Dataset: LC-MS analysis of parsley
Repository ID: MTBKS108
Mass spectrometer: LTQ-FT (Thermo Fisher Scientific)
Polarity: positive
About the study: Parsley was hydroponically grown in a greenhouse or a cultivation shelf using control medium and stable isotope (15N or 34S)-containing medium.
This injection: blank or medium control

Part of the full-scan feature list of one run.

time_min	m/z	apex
31.64	736.6517	1.0e3
31.69	613.8598	1.9e3
31.69	552.4754	1.6e3
31.69	480.4163	1.2e3
31.74	480.4304	1.2e3
31.74	502.2705	1.0e3
31.74	711.5623	9.7e2
31.85	198.1853	1.7e3
31.91	232.9803	1.5e3
32.01	613.8725	1.9e3
32.01	649.9812	1.5e3
32.07	581.5764	1.6e3
32.12	526.1883	1.5e3
32.12	581.5907	1.1e3
32.18	232.9802	1.5e3
32.23	199.9880	1.7e3
32.28	198.1853	1.8e3
32.45	581.5572	1.8e3
32.45	526.1736	1.6e3
32.45	649.9731	1.6e3
32.45	552.4797	1.5e3
32.45	502.2579	1.1e3
32.55	531.4622	1.6e3
32.61	581.5809	1.8e3
32.61	1381.2000	1.1e3
32.61	502.2765	1.0e3
32.77	227.9829	2.1e3
32.77	736.6048	1.1e3
32.88	199.9880	2.4e3
32.88	198.1853	1.7e3
32.88	232.9803	1.5e3
32.88	649.9795	1.2e3
32.93	613.8923	1.9e3
32.93	690.6261	1.6e3
32.93	650.0023	1.5e3
32.93	283.2632	1.3e3
32.98	552.5031	1.6e3
33.04	287.2218	1.3e3
33.04	324.2171	9.8e2
33.20	581.5895	1.6e3
